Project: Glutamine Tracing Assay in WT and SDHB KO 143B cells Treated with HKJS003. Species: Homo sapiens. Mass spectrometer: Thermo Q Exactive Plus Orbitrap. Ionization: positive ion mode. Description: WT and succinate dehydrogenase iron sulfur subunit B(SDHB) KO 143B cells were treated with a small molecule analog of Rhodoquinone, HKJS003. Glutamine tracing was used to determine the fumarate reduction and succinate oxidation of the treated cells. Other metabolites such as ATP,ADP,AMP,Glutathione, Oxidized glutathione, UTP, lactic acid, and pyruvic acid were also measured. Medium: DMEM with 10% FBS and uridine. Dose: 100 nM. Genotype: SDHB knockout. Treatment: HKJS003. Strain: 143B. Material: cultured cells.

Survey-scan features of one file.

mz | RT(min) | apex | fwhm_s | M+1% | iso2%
178.087 | 6.14 | 1.2e5 | 16 | - | -
82.014 | 6.14 | 2.8e4 | 28 | - | -
74.099 | 6.16 | 7.3e4 | 36 | - | -
141.051 | 6.16 | 5.0e4 | 54 | - | -
297.243 | 6.16 | 3.4e4 | 34 | - | -
168.066 | 6.16 | 2.7e4 | 22 | - | -
483.409 | 6.16 | 2.4e4 | 7 | - | -
293.115 | 6.16 | 2.3e4 | 9 | - | -
267.072 | 6.19 | 1.2e5 | 16 | - | -
245.090 | 6.19 | 1.0e5 | 15 | - | -
157.061 | 6.19 | 9.0e4 | 16 | - | -
250.892 | 6.19 | 4.0e4 | 16 | - | -
202.108 | 6.19 | 3.2e4 | 32 | - | -
168.139 | 6.19 | 2.9e4 | 25 | - | -
686.202 | 6.19 | 2.7e4 | 22 | - | -
81.071 | 6.19 | 2.3e4 | 23 | - | -
205.119 | 6.21 | 5.5e4 | 15 | - | -
120.973 | 6.21 | 3.8e4 | 20 | - | -
301.142 | 6.21 | 3.6e4 | 20 | - | -
174.113 | 6.21 | 3.3e4 | 28 | - | -
154.123 | 6.21 | 2.5e4 | 19 | - | -
142.098 | 6.21 | 2.3e4 | 13 | - | -
170.118 | 6.24 | 1.5e5 | 15 | 19 | -
168.946 | 6.24 | 5.9e4 | 19 | - | -
168.077 | 6.24 | 4.9e4 | 23 | - | -
186.944 | 6.24 | 4.8e4 | 18 | - | -
212.129 | 6.24 | 2.7e4 | 13 | - | -
186.004 | 6.24 | 2.5e4 | 25 | - | -
182.048 | 6.26 | 1.3e5 | 18 | - | -
234.918 | 6.26 | 4.9e4 | 13 | - | -
122.007 | 6.26 | 4.6e4 | 19 | - | -
222.149 | 6.26 | 2.9e4 | 15 | - | -
215.139 | 6.26 | 2.3e4 | 9 | - | -
144.928 | 6.29 | 3.1e5 | 25 | - | -
187.108 | 6.29 | 2.3e5 | 23 | - | -
238.012 | 6.29 | 6.9e4 | 32 | - | -
140.959 | 6.29 | 4.1e4 | 18 | - | -
226.012 | 6.29 | 3.5e4 | 12 | - | -
296.052 | 6.29 | 3.4e4 | 15 | - | -
142.134 | 6.29 | 3.4e4 | 13 | - | -
146.926 | 6.29 | 2.8e4 | 15 | - | -
192.124 | 6.31 | 4.7e4 | 19 | - | -
165.068 | 6.31 | 4.5e4 | 47 | - | -
204.134 | 6.33 | 4.0e5 | 16 | 11 | -
194.048 | 6.33 | 3.2e5 | 23 | 8 | -
212.033 | 6.33 | 7.2e4 | 25 | - | -
146.027 | 6.33 | 5.2e4 | 22 | - | -
158.027 | 6.33 | 4.0e4 | 16 | - | -
367.143 | 6.33 | 3.9e4 | 7 | - | -
236.150 | 6.33 | 3.8e4 | 13 | - | -
283.130 | 6.33 | 3.0e4 | 15 | - | -
412.189 | 6.33 | 2.5e4 | 15 | - | -
152.057 | 6.36 | 9.3e4 | 13 | - | -
160.902 | 6.36 | 5.0e4 | 25 | - | -
166.064 | 6.36 | 4.5e4 | 67 | - | -
166.975 | 6.36 | 4.1e4 | 31 | - | -
139.988 | 6.36 | 4.0e4 | 47 | - | -
220.041 | 6.36 | 3.8e4 | 9 | - | -
400.888 | 6.36 | 3.5e4 | 38 | - | -
267.059 | 6.36 | 3.5e4 | 7 | - | -
759.222 | 6.36 | 2.6e4 | 15 | - | -
186.076 | 6.36 | 2.5e4 | 28 | - | -
148.097 | 6.38 | 3.7e5 | 19 | - | -
221.075 | 6.38 | 1.0e5 | 25 | - | -
193.122 | 6.38 | 5.7e4 | 20 | - | -
188.105 | 6.38 | 5.1e4 | 13 | - | -
74.024 | 6.38 | 4.6e4 | 13 | - | -
216.049 | 6.38 | 4.2e4 | 12 | - | -
339.264 | 6.38 | 4.0e4 | 26 | - | -
123.081 | 6.38 | 3.3e4 | 35 | - | -
209.154 | 6.38 | 3.1e4 | 13 | - | -
167.082 | 6.38 | 2.7e4 | 15 | - | -
107.071 | 6.38 | 2.7e4 | 10 | - | -
161.096 | 6.38 | 2.7e4 | 25 | - | -
156.113 | 6.38 | 2.4e4 | 12 | - | -
96.081 | 6.41 | 3.4e5 | 36 | - | -
174.039 | 6.41 | 7.4e4 | 12 | - | -
78.956 | 6.41 | 5.4e4 | 58 | - | -
288.228 | 6.41 | 4.6e4 | 17 | - | -
319.055 | 6.41 | 4.3e4 | 57 | - | -
162.113 | 6.41 | 2.6e4 | 19 | - | -
147.162 | 6.41 | 2.4e4 | 10 | - | -
202.043 | 6.43 | 1.9e5 | 20 | - | -
257.074 | 6.43 | 8.8e4 | 13 | - | -
319.109 | 6.43 | 4.6e4 | 17 | - | -
160.097 | 6.43 | 3.8e4 | 32 | - | -
154.134 | 6.43 | 3.6e4 | 25 | - | -
176.092 | 6.43 | 3.4e4 | 20 | - | -
200.201 | 6.43 | 2.7e4 | 13 | - | -
203.139 | 6.46 | 3.8e5 | 13 | 13 | 24
244.079 | 6.46 | 2.7e5 | 19 | 11 | -
245.076 | 6.46 | 1.4e5 | 19 | - | -
250.180 | 6.46 | 4.9e4 | 16 | - | -
227.114 | 6.46 | 4.4e4 | 29 | - | -
188.111 | 6.46 | 4.1e4 | 36 | - | -
170.129 | 6.46 | 3.2e4 | 23 | - | -
118.083 | 6.48 | 3.2e5 | 13 | - | -
127.050 | 6.48 | 1.1e5 | 16 | - | -
194.103 | 6.48 | 8.6e4 | 14 | - | -
267.158 | 6.48 | 7.3e4 | 23 | - | -
198.124 | 6.48 | 7.1e4 | 17 | - | -
396.196 | 6.48 | 6.9e4 | 13 | - | -
204.087 | 6.48 | 6.9e4 | 22 | - | -
178.024 | 6.48 | 6.4e4 | 17 | - | -
274.045 | 6.48 | 5.7e4 | 13 | - | -
247.083 | 6.48 | 5.2e4 | 19 | - | -
175.023 | 6.48 | 4.9e4 | 10 | - | -
365.207 | 6.48 | 4.8e4 | 16 | - | -
760.585 | 6.48 | 4.1e4 | 10 | - | -
192.138 | 6.48 | 4.0e4 | 44 | - | -
220.133 | 6.48 | 3.9e4 | 51 | - | -
536.374 | 6.48 | 3.8e4 | 44 | - | -
255.196 | 6.48 | 3.7e4 | 35 | - | -
298.161 | 6.50 | 1.9e5 | 14 | - | -
320.143 | 6.50 | 1.4e5 | 14 | - | -
196.064 | 6.50 | 1.0e5 | 16 | - | -
217.118 | 6.50 | 9.7e4 | 22 | - | -
341.104 | 6.50 | 7.2e4 | 16 | - | -
412.190 | 6.50 | 5.3e4 | 16 | - | -
185.129 | 6.50 | 3.8e4 | 27 | - | -
260.053 | 6.50 | 3.2e4 | 14 | - | -
224.134 | 6.50 | 3.2e4 | 10 | - | -
175.090 | 6.50 | 3.1e4 | 16 | - | -
160.133 | 6.50 | 2.4e4 | 16 | - | -
288.203 | 6.53 | 2.2e5 | 16 | - | -
140.068 | 6.53 | 2.1e5 | 14 | - | -
301.111 | 6.53 | 1.8e5 | 14 | - | -
258.071 | 6.53 | 1.4e5 | 13 | - | -
194.085 | 6.53 | 1.3e5 | 36 | - | -
222.116 | 6.53 | 1.1e5 | 14 | - | -
291.085 | 6.53 | 9.9e4 | 12 | - | -
374.213 | 6.53 | 9.4e4 | 10 | - | -
257.057 | 6.53 | 9.1e4 | 13 | - | -
313.067 | 6.53 | 8.5e4 | 13 | - | -
74.095 | 6.53 | 8.0e4 | 33 | - | -
256.059 | 6.53 | 7.8e4 | 16 | - | -
142.086 | 6.53 | 6.6e4 | 26 | - | -
247.028 | 6.53 | 6.6e4 | 10 | - | -
270.145 | 6.53 | 5.4e4 | 17 | - | -
163.047 | 6.53 | 5.3e4 | 16 | - | -
287.020 | 6.53 | 5.2e4 | 6 | - | -
166.073 | 6.53 | 4.5e4 | 14 | - | -
151.035 | 6.53 | 4.2e4 | 39 | - | -
261.145 | 6.53 | 4.0e4 | 22 | - | -
336.311 | 6.53 | 3.5e4 | 42 | - | -
153.091 | 6.53 | 2.6e4 | 31 | - | -
121.088 | 6.55 | 3.2e5 | 4 | - | -
84.081 | 6.55 | 2.6e5 | 40 | - | -
222.108 | 6.55 | 2.1e5 | 14 | - | -
373.138 | 6.55 | 9.2e4 | 16 | - | -
203.077 | 6.55 | 7.9e4 | 14 | - | -
418.177 | 6.55 | 7.7e4 | 14 | - | -
356.218 | 6.55 | 7.6e4 | 13 | - | -
314.064 | 6.55 | 5.0e4 | 12 | - | -
221.092 | 6.55 | 4.4e4 | 14 | - | -
236.164 | 6.55 | 3.8e4 | 35 | - | -
468.390 | 6.55 | 3.3e4 | 33 | - | -
512.416 | 6.55 | 2.5e4 | 23 | - | -
118.079 | 6.58 | 1.2e5 | 16 | - | -
118.045 | 6.58 | 6.5e4 | 16 | - | -
388.254 | 6.58 | 4.1e4 | 80 | - | -
224.106 | 6.58 | 3.4e4 | 12 | - | -
293.080 | 6.58 | 3.4e4 | 7 | - | -
117.139 | 6.58 | 3.4e4 | 13 | - | -
263.081 | 6.58 | 3.2e4 | 9 | - | -
315.062 | 6.58 | 3.1e4 | 12 | - | -
124.087 | 6.60 | 2.5e5 | 95 | - | -
257.124 | 6.60 | 9.7e4 | 19 | - | -
105.045 | 6.60 | 8.5e4 | 43 | - | -
84.064 | 6.60 | 5.3e4 | 20 | - | -
122.081 | 6.60 | 5.2e4 | 44 | - | -
383.218 | 6.60 | 4.8e4 | 44 | - | -
220.926 | 6.60 | 4.7e4 | 38 | - | -
115.095 | 6.60 | 4.1e4 | 49 | - | -
151.087 | 6.60 | 4.1e4 | 49 | - | -
124.043 | 6.60 | 3.4e4 | 29 | - | -
118.129 | 6.60 | 3.0e4 | 9 | - | -
182.191 | 6.60 | 2.4e4 | 10 | - | -
152.057 | 6.62 | 2.0e5 | 14 | - | -
158.118 | 6.62 | 1.2e5 | 26 | - | -
120.066 | 6.62 | 4.1e4 | 35 | - | -
218.017 | 6.62 | 3.7e4 | 17 | - | -
610.184 | 6.62 | 3.3e4 | 45 | - | -
284.099 | 6.65 | 2.1e5 | 12 | - | -
89.108 | 6.65 | 1.3e5 | 145 | - | -
365.106 | 6.65 | 5.0e4 | 6 | - | -
129.066 | 6.65 | 3.7e4 | 97 | - | -
134.081 | 6.65 | 3.6e4 | 45 | - | -
322.055 | 6.67 | 1.6e5 | 17 | - | -
123.091 | 6.67 | 5.2e4 | 10 | - | -
89.060 | 6.67 | 4.6e4 | 22 | - | -
215.077 | 6.67 | 3.9e4 | 48 | - | -
104.037 | 6.67 | 3.7e4 | 22 | - | -
314.269 | 6.67 | 3.3e4 | 20 | - | -
178.127 | 6.67 | 2.9e4 | 14 | - | -
117.077 | 6.67 | 2.8e4 | 7 | - | -
560.471 | 6.70 | 7.0e4 | 52 | - | -
106.053 | 6.72 | 7.8e4 | 104 | - | -
200.027 | 6.72 | 5.6e4 | 7 | - | -
181.122 | 6.72 | 4.3e4 | 28 | - | -
